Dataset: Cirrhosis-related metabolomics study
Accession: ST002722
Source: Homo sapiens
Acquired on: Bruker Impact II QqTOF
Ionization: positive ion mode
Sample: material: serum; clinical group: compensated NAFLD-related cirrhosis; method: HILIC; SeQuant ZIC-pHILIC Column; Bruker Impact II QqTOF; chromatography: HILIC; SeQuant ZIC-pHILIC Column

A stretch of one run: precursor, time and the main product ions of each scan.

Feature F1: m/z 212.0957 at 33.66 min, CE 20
212.094:1.00

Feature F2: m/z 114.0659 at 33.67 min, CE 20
70.065:1.00 114.067:0.80

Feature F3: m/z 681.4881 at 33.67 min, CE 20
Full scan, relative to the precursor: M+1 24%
607.395:0.17 608.389:0.08 663.454:1.00 664.457:0.43 665.463:0.14

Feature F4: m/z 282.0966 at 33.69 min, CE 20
73.029:1.00 282.101:0.76

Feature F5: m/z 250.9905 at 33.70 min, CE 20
196.965:0.56 223.975:1.00 241.987:0.94

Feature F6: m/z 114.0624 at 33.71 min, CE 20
70.066:1.00 114.066:0.84

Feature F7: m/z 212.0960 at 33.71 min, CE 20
212.095:1.00

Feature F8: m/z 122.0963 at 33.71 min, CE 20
84.044:0.39 122.096:1.00

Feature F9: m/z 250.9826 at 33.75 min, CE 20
196.965:0.76 223.976:0.96 241.987:1.00 250.986:0.51

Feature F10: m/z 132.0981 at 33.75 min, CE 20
86.097:1.00

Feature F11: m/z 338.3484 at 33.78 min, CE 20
90.055:1.00 338.344:0.57

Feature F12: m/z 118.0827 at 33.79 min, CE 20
70.064:0.19 72.081:1.00

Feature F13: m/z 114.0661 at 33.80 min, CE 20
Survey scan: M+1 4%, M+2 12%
70.065:1.00 114.067:0.94

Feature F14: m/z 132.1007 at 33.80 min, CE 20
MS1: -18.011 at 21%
86.097:1.00

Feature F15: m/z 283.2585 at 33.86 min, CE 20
73.029:1.00

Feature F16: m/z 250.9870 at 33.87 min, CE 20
196.966:0.42 223.976:1.00 241.988:0.98 250.990:0.59

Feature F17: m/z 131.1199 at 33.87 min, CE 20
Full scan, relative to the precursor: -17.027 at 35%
86.097:1.00

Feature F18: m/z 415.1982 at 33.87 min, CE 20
119.086:1.00

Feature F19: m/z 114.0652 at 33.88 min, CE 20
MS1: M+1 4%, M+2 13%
70.065:1.00 114.067:0.86

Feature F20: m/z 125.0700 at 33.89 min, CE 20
84.044:1.00

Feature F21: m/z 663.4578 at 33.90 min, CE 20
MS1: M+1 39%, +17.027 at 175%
663.459:1.00

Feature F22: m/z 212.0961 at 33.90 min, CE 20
212.094:1.00

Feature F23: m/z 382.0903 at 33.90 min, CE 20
132.102:1.00

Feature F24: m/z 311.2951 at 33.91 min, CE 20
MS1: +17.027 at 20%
91.054:1.00 149.024:0.45 297.276:0.31

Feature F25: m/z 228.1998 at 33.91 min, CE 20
95.086:1.00

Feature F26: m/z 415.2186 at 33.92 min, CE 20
119.085:1.00

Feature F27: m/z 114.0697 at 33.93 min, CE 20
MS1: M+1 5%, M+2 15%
70.065:1.00 114.067:0.70

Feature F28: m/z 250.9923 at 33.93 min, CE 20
196.965:0.49 223.977:1.00 241.986:0.67 250.989:0.42

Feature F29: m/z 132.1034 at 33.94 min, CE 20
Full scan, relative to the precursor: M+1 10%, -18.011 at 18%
86.097:1.00

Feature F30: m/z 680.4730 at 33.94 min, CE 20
607.395:0.18 663.452:1.00 664.458:0.48 665.451:0.08

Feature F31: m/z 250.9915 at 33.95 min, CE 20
196.966:0.58 223.977:0.88 241.987:1.00

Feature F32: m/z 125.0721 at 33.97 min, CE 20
125.071:1.00

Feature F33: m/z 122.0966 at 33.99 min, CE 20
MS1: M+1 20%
122.097:1.00

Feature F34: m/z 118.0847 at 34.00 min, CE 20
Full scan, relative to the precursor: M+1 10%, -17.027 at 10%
72.081:1.00

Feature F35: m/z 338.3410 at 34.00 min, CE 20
90.055:0.88 338.343:1.00

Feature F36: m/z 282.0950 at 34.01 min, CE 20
282.102:1.00

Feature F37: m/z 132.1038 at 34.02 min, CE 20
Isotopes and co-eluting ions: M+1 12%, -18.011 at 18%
86.097:1.00

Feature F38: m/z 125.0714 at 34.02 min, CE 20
125.071:1.00

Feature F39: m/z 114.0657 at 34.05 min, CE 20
70.065:0.88 114.066:1.00

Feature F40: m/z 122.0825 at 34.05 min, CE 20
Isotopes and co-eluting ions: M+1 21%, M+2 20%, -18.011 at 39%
122.096:1.00

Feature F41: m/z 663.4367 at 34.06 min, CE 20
663.458:1.00

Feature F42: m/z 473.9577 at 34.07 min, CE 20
464.961:0.74 473.957:1.00

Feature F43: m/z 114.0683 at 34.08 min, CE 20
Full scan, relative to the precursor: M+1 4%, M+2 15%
70.066:1.00 114.067:0.88

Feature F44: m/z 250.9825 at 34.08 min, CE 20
196.965:0.61 223.976:1.00 241.988:0.68

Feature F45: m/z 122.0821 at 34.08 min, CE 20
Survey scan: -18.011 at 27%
122.096:1.00

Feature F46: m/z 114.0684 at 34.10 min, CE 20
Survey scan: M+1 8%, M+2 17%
70.065:1.00 114.066:0.80

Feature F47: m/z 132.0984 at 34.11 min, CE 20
86.096:1.00 89.071:0.32

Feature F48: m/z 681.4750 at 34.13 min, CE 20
607.395:0.26 608.397:0.10 663.456:1.00 664.458:0.54 665.460:0.22

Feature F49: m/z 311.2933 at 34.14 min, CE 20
91.055:1.00 149.023:0.37

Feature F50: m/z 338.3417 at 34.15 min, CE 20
90.055:0.79 338.342:1.00

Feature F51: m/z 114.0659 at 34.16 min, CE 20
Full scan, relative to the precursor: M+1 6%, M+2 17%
70.065:1.00 114.067:0.89

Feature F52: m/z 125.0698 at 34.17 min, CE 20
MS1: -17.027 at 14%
84.044:0.90 108.044:0.58 125.071:1.00

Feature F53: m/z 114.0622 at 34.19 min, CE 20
70.065:1.00

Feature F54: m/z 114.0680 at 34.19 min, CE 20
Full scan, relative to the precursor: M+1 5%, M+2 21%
70.065:1.00 114.066:0.92

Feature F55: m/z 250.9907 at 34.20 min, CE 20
196.965:0.54 223.977:1.00 241.987:0.80 250.988:0.47

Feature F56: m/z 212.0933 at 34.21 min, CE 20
212.096:1.00

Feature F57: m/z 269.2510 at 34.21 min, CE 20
223.976:0.59 241.987:0.56 250.987:1.00 251.981:0.35

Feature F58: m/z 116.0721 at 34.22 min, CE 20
70.065:0.28 72.081:1.00 114.067:0.11

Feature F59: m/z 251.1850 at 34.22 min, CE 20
196.964:0.65 223.976:0.89 241.987:1.00

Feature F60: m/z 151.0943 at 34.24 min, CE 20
95.061:1.00

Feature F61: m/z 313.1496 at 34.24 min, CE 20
91.054:1.00 311.201:0.22

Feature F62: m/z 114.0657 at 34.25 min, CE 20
70.065:1.00 114.067:0.79

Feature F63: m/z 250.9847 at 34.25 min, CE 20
196.965:0.70 223.975:0.96 241.988:1.00 250.987:0.50
